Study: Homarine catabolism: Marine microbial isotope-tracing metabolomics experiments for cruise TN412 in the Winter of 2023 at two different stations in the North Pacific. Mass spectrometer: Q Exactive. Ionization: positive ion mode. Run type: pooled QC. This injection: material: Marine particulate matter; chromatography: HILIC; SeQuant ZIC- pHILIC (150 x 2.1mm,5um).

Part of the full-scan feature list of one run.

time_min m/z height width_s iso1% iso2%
0.12 75.056 3.3e5 6 - -
0.12 158.118 3.2e5 4 - -
0.12 76.076 2.9e5 4 - -
0.14 324.077 5.7e5 41 - -
0.14 410.162 3.8e5 4 - -
0.14 365.104 3.2e5 6 - -
0.15 160.901 3.1e6 27 1 16
0.15 94.930 2.0e6 24 - -
0.15 144.928 1.8e6 28 - -
0.15 78.956 1.3e6 24 - -
0.15 367.094 5.4e5 34 - -
0.15 309.041 5.1e5 96 - -
0.15 383.400 3.9e5 7 23 -
0.17 176.875 1.7e6 26 - -
0.17 178.874 3.8e5 26 - -
0.17 96.928 3.0e5 26 - -
0.31 104.071 2.5e5 26 - -
0.42 83.061 6.1e5 17 - -
0.61 104.071 2.7e5 7 - -
0.68 104.071 2.8e5 5 - -
0.80 78.956 4.5e5 12 - -
0.80 104.071 3.4e5 10 - -
0.82 297.050 5.2e5 94 - -
0.83 96.089 3.1e5 44 - -
0.92 296.046 1.2e7 93 - -
0.92 341.104 1.8e6 94 - -
0.92 269.035 1.4e6 93 - -
0.95 72.081 4.5e5 14 - -
1.03 88.076 4.8e5 22 - -
1.05 339.264 3.6e5 202 - -
1.25 568.297 6.8e5 12 29 -
1.30 243.183 1.1e6 18 26 -
1.31 460.271 2.9e5 28 33 -
1.41 514.286 3.1e5 21 - -
1.42 432.238 1.3e6 22 28 9
1.42 404.207 4.5e5 22 26 -
1.44 104.071 4.2e5 37 - -
1.46 320.170 1.2e6 20 15 -
1.46 387.180 4.7e5 22 24 5
1.47 316.212 3.4e5 21 19 -
1.55 259.148 4.2e5 15 18 -
1.55 287.149 2.8e5 13 - -
1.56 118.065 1.1e6 275 - -
1.56 350.217 5.7e5 12 19 4
1.58 99.045 6.1e5 6 - -
1.59 274.274 1.6e6 27 - -
1.59 294.191 4.8e5 9 12 -
1.61 266.160 1.2e6 9 13 -
1.61 249.133 1.0e6 9 13 -
1.61 217.107 3.2e5 11 14 -
1.63 163.133 1.1e6 8 10 -
1.63 99.045 5.4e5 6 6 -
1.66 468.244 1.0e6 12 22 5
1.67 198.185 8.3e5 17 14 -
1.67 496.275 7.1e5 11 24 5
1.67 98.985 4.2e5 7 - -
1.67 275.277 2.7e5 29 - -
1.72 91.055 2.7e5 386 - -
1.73 196.170 2.9e5 16 19 -
1.76 99.092 2.8e5 7 - -
1.81 96.089 4.0e5 130 - -
1.81 72.081 3.6e5 11 - -
1.81 218.212 3.0e5 19 18 -
1.83 338.181 3.9e6 8 16 2
1.83 290.269 8.5e5 23 - -
1.83 284.170 6.5e5 8 12 6
1.83 267.144 5.8e5 8 11 -
1.83 366.212 5.2e5 9 17 -
1.83 388.254 3.2e5 13 17 -
1.84 344.228 5.5e5 10 15 -
1.89 104.071 4.8e5 30 - -
1.93 300.202 5.1e5 9 13 -
1.93 283.175 2.7e5 9 13 -
1.96 397.912 8.9e5 6 4 97
1.96 188.958 8.8e5 6 4 101
1.96 147.931 4.3e5 6 - -
1.98 149.931 4.0e5 7 - -
2.01 256.176 3.4e5 8 12 -
2.02 239.149 9.5e5 8 11 -
2.02 100.076 8.1e5 6 8 -
2.04 226.180 1.6e6 9 15 -
2.04 244.191 1.2e6 9 15 -
2.05 289.249 1.0e6 9 16 -
2.07 135.102 3.3e5 6 - -
2.07 152.128 2.8e5 6 - -
2.10 114.092 6.1e6 7 7 -
2.13 195.123 2.4e7 6 9 1
2.13 212.149 4.1e6 6 8 -
2.13 240.181 3.1e6 6 11 -
2.13 83.061 1.2e6 38 - -
2.13 133.086 7.0e5 7 7 -
2.13 177.112 4.9e5 7 10 -
2.13 89.060 4.6e5 7 - -
2.15 340.259 2.5e5 15 22 -
2.18 302.196 3.1e6 9 17 2
2.21 83.061 8.1e5 7 - -
2.21 330.191 3.5e5 10 20 -
2.22 212.165 2.4e5 7 17 -
2.24 233.150 4.4e5 6 12 -
2.25 202.180 1.3e7 8 12 1
2.25 227.175 1.2e6 8 13 -
2.25 126.055 4.5e5 6 7 -
2.27 352.197 6.5e5 6 18 -
2.27 110.060 2.8e5 6 - -
2.27 289.128 2.6e5 6 - -
2.28 151.097 3.5e6 4 7 1
2.28 168.123 1.5e6 4 - -
2.28 292.175 8.1e5 4 15 -
2.28 356.192 3.7e5 5 14 -
2.28 198.149 3.4e5 4 - -
2.28 338.181 3.4e5 5 12 -
2.28 196.154 3.2e5 4 - -
2.28 229.107 3.1e5 5 - -
2.28 89.060 2.6e5 4 - -
2.30 247.167 1.9e6 6 13 -
2.30 239.139 1.8e6 5 14 -
2.30 284.197 1.3e6 6 14 -
2.30 124.087 1.3e6 6 5 -
2.30 206.139 5.5e5 5 9 -
2.30 478.317 4.0e5 6 25 -
2.30 433.259 2.4e5 5 26 -
2.36 194.085 3.2e5 187 11 -
2.38 217.107 1.1e6 8 10 -
2.38 280.175 8.9e5 8 13 -
2.38 173.081 4.3e5 9 9 -
2.38 235.118 3.7e5 8 11 -
2.38 252.144 3.6e5 8 18 -
2.39 72.081 3.2e5 17 - -
2.50 96.045 1.0e6 10 5 -
2.64 267.144 2.4e5 19 - -
2.67 284.170 3.7e5 25 15 -
2.76 123.056 1.3e6 16 8 -
2.85 83.061 1.1e6 34 - -
2.94 144.982 8.6e5 71 5 49
2.96 92.037 1.1e6 375 - -
2.99 353.936 3.6e5 73 - -
3.10 230.248 2.6e5 73 - -
3.14 148.097 1.7e6 18 - -
3.16 130.086 2.2e6 19 7 -
3.37 96.089 4.2e5 26 - -
3.37 280.175 2.8e5 18 - -
3.42 217.107 4.2e5 18 13 -
3.60 134.081 3.3e5 13 7 -
3.60 113.110 2.5e5 10 - -
3.73 96.089 4.1e5 28 - -
3.77 284.170 4.3e5 20 13 -
3.82 113.110 2.5e5 12 - -
3.83 267.144 2.5e5 19 16 -
3.90 252.109 2.4e5 23 - -
3.93 150.113 1.5e6 11 6 -
3.93 113.110 2.4e5 11 - -
4.14 113.109 2.4e5 5 - -
4.36 96.089 4.5e5 43 - -
4.42 121.040 9.6e5 33 - -
4.42 139.050 6.3e5 32 - -
4.42 88.076 3.6e5 271 8 -
4.77 96.089 4.2e5 25 - -
4.82 118.065 9.5e5 14 - -
4.82 209.103 2.4e5 19 - -
5.00 124.040 6.5e5 38 8 -
5.09 268.104 9.6e5 28 13 3
5.11 118.065 1.0e6 30 - -
5.31 137.059 2.7e5 19 - -
5.32 136.062 3.5e6 20 7 2
5.49 83.061 1.4e6 143 - -
5.75 112.112 6.6e7 549 8 -
5.75 268.014 7.9e5 420 3 -
5.78 265.004 7.4e5 502 - -
5.80 118.065 1.0e6 35 - -
5.88 113.110 2.5e5 145 10 -
5.91 95.086 5.7e6 561 8 -
5.91 134.118 6.8e5 29 - -
6.01 145.072 1.3e6 5 - -
6.06 154.053 5.7e5 17 - -
6.08 223.977 3.1e5 434 - -
6.14 250.988 1.2e7 457 - -
6.15 96.089 4.2e5 33 - -
6.18 98.097 2.9e5 54 - -
6.21 124.087 3.8e5 228 - -
6.23 276.196 1.0e6 474 - -
6.24 118.065 1.0e6 27 - -
6.24 339.345 2.9e5 402 - -
6.28 90.092 4.4e5 18 - -
6.31 338.342 1.2e6 406 - -
6.31 256.264 2.7e5 61 23 -
6.31 251.991 2.5e5 424 - -
6.34 174.022 2.6e5 16 - -
6.35 114.092 4.9e5 223 - -
6.37 146.075 4.7e7 21 0 -
6.37 144.069 3.0e6 21 - -
6.37 143.066 1.1e6 21 - -
6.37 142.062 3.1e5 22 - -
6.38 138.055 8.7e6 22 8 -
6.40 145.078 3.3e6 22 - -
6.40 144.075 9.2e5 21 - -
6.41 145.072 1.3e7 21 - -
6.41 101.083 3.6e5 18 - -
6.47 118.065 1.0e6 8 - -
6.52 62.061 2.9e5 68 - -
6.60 61.040 1.8e6 11 - -
6.60 118.065 9.8e5 5 - -
6.61 239.139 9.5e5 275 - -
6.61 118.123 2.9e5 19 - -
6.66 118.065 9.8e5 11 - -
6.66 114.092 4.1e5 19 - -
6.94 166.086 4.7e5 18 - -
6.95 120.081 4.3e5 9 14 -
7.00 120.081 3.8e5 6 - -
7.02 62.061 4.2e5 30 - -
7.17 173.129 3.4e5 20 10 -
7.22 137.046 1.4e6 16 6 -
7.23 120.102 4.7e5 14 7 -
7.25 132.102 4.8e5 4 - -
7.32 112.051 6.8e5 8 6 -
7.37 127.073 3.2e5 4 - -
7.42 144.102 1.1e6 17 9 -
7.45 118.065 1.0e6 41 - -
7.49 132.102 2.6e6 15 7 -
7.49 150.113 6.7e5 11 8 -
7.51 127.073 1.5e6 11 3 -
7.55 76.076 6.3e6 15 4 -
7.55 184.064 4.3e5 13 9 -
7.68 112.051 2.7e6 11 5 -
7.68 157.097 4.5e5 18 - -
7.75 88.076 3.5e5 71 - -
7.75 86.097 2.8e5 17 - -
7.77 74.097 3.8e6 4 4 -
7.77 87.092 2.3e6 4 - -
7.77 146.076 1.5e6 4 - -
7.77 111.092 1.2e6 4 - -
7.77 247.167 9.1e5 4 12 -
7.77 141.114 9.0e5 4 - -
7.77 309.041 5.7e5 4 - -
7.77 101.071 5.3e5 4 - -
7.77 62.061 5.1e5 52 - -
7.77 97.077 5.0e5 6 - -
7.77 73.077 4.6e5 4 - -
7.77 85.077 4.0e5 5 - -
7.77 145.072 3.7e5 4 - -
7.77 75.056 3.2e5 4 - -
7.77 102.128 2.7e5 4 - -
7.77 117.103 2.6e5 4 - -
7.77 138.055 2.6e5 4 - -
7.77 69.045 2.4e5 6 - -
7.86 118.065 1.1e6 26 - -
7.92 194.085 3.7e5 199 - -
7.94 118.066 1.1e6 16 - -
7.94 179.005 4.3e5 13 6 -
8.05 204.123 2.5e5 17 - -
8.09 119.084 6.9e5 13 15 7
8.09 123.097 5.1e5 13 - -
8.11 118.087 8.3e7 14 6 -
8.11 124.100 2.4e6 13 - -
8.17 132.102 4.7e5 9 - -
8.21 86.097 3.0e5 23 - -
8.29 87.092 3.2e6 4 - -
8.29 141.114 1.7e6 4 - -
8.29 111.092 1.6e6 4 - -
8.29 146.076 1.6e6 4 - -
8.29 118.065 1.1e6 9 - -
8.29 83.061 9.5e5 15 - -
8.29 101.071 9.3e5 4 - -
8.29 128.954 9.1e5 4 - -
8.29 76.076 8.8e5 4 - -
8.29 144.928 7.2e5 4 - -
8.29 97.077 7.1e5 4 - -
8.29 85.077 6.2e5 5 - -
8.29 98.072 6.0e5 4 - -
8.29 124.087 5.2e5 36 7 -
8.29 75.056 4.9e5 4 - -
8.29 62.983 4.5e5 4 - -
8.29 117.103 4.3e5 6 - -
8.29 78.956 3.8e5 4 - -
8.29 88.076 3.8e5 40 - -
8.29 103.087 3.6e5 4 - -
8.29 99.056 3.3e5 4 - -
8.29 117.066 3.2e5 5 - -
8.29 95.061 2.9e5 40 - -
8.29 112.087 2.8e5 4 - -
8.29 101.108 2.7e5 5 - -
8.29 160.901 2.6e5 71 - -
8.29 113.108 2.6e5 4 - -
8.30 172.116 2.4e5 198 - -
8.40 164.057 4.3e5 15 - -
8.44 158.154 5.1e5 31 - -
8.44 137.046 3.6e5 13 - -
8.44 160.097 2.5e5 14 11 -
8.46 150.058 3.0e5 14 11 -
8.47 130.050 2.5e5 31 - -
8.50 83.061 9.5e5 27 - -
8.61 138.055 2.2e6 14 7 -
8.61 88.076 3.5e5 54 - -
8.63 171.113 2.5e6 236 - -
8.64 250.051 1.4e6 165 - -
8.66 141.031 6.5e5 12 5 -
8.66 86.061 3.7e5 105 - -
8.80 182.067 3.2e5 11 - -
8.84 62.061 5.9e5 147 - -
8.89 149.023 3.1e5 455 - -
8.94 170.118 2.5e5 14 - -
8.98 83.061 8.1e5 11 - -
8.98 92.037 6.6e5 14 - -
8.98 181.122 2.4e5 17 - -
9.01 162.113 3.1e6 14 9 -
9.03 152.057 1.1e7 13 7 1
9.03 190.013 1.6e6 13 5 8
9.03 174.039 1.3e6 13 - -
9.03 153.054 5.6e5 13 - -
9.03 175.108 3.3e5 17 - -
9.07 146.118 2.4e5 13 - -
9.09 148.097 1.0e6 14 7 -
9.09 92.037 6.6e5 5 - -
9.10 168.069 2.8e5 12 - -
9.13 236.149 1.6e6 14 - -
9.18 121.032 6.9e6 11 5 5
9.18 165.058 1.7e6 12 - -
9.18 180.102 4.2e5 13 12 -
9.21 86.061 3.6e5 32 - -
9.23 166.072 6.6e5 14 9 -
9.24 139.050 1.5e6 10 7 -
9.24 160.097 1.5e6 13 8 -
9.24 83.061 8.6e5 30 - -
9.24 147.048 3.7e5 12 - -
9.26 87.092 7.3e5 4 - -
9.26 111.092 7.0e5 3 - -
9.26 97.077 3.6e5 4 - -
9.26 141.114 3.3e5 4 - -
9.26 138.055 2.6e5 4 - -
9.27 118.065 1.2e6 84 - -
9.29 277.089 7.0e5 12 7 -
9.29 143.082 3.1e5 13 10 -
9.30 293.063 2.7e5 12 12 7
9.41 234.077 1.4e6 128 8 -
9.43 72.081 4.2e5 20 5 -
9.46 210.145 5.4e5 12 - -
9.52 104.071 3.6e6 221 5 -
9.52 354.051 3.1e5 179 6 -
9.52 272.970 2.8e5 429 - -
9.53 155.082 3.4e6 13 8 1
9.53 164.092 2.0e6 12 - -
9.53 88.076 5.2e5 6 - -
9.62 83.061 6.1e5 12 - -
9.67 88.076 9.3e5 13 4 -
9.69 106.087 7.0e6 14 4 1
9.69 152.071 2.4e5 25 - -
9.72 70.066 5.5e5 13 6 -
9.73 116.071 4.0e6 12 6 -
9.75 122.085 2.6e5 12 - -
9.78 139.050 2.0e6 11 6 -
9.79 143.082 2.6e5 12 - -
10.03 190.107 6.0e5 25 - -
10.03 174.149 4.7e5 11 10 -
10.06 86.061 3.6e5 14 - -
10.12 83.061 6.9e5 33 - -
10.12 143.082 3.4e5 10 - -
10.12 166.086 2.9e5 10 12 -
10.14 132.102 1.9e7 13 8 -
10.14 250.051 5.7e5 28 9 -
10.17 277.089 6.5e5 11 11 -
10.21 234.077 1.2e6 29 9 -
10.21 367.094 8.1e5 31 - -
10.21 272.970 2.9e5 29 - -
10.25 160.097 6.9e5 12 9 -
10.25 92.037 5.9e5 5 - -
10.25 182.081 4.0e5 18 13 -
10.25 203.053 2.6e5 13 - -
10.32 92.037 6.8e5 6 - -
10.40 246.097 3.0e6 9 11 1
10.40 83.061 4.2e5 6 - -
10.43 74.097 4.2e6 4 4 -
10.43 132.102 2.4e6 4 - -
10.43 87.092 1.4e6 4 - -
10.43 106.087 7.0e5 4 - -
10.43 111.092 5.0e5 5 - -
10.43 73.077 4.4e5 4 - -
10.43 101.071 3.4e5 5 - -
10.43 75.056 2.6e5 5 - -
10.45 114.092 4.1e5 46 - -
10.46 135.048 4.9e7 12 6 5
10.46 162.113 2.5e6 17 7 -
10.46 179.074 9.7e5 11 8 5
10.46 83.061 9.1e5 16 - -
10.46 136.047 3.1e5 12 - -
10.48 212.095 1.9e7 225 8 -
10.48 92.037 6.3e5 38 - -
10.49 146.118 2.0e6 12 8 -
10.52 169.106 2.6e5 9 - -
10.58 129.066 1.0e6 12 7 -
10.60 145.061 1.7e6 9 7 -
10.60 134.081 6.2e5 6 9 -
10.63 236.149 3.8e6 11 13 1
10.94 83.061 5.1e5 8 - -
11.04 329.134 5.3e5 12 17 -
11.07 176.128 6.8e5 10 8 -
11.12 92.037 5.8e5 14 - -
11.15 247.058 4.1e5 9 8 -
11.23 168.090 2.6e5 9 - -
11.24 169.093 9.3e5 10 - -
11.24 551.062 6.0e5 24 - -
11.24 495.063 3.1e5 25 - -
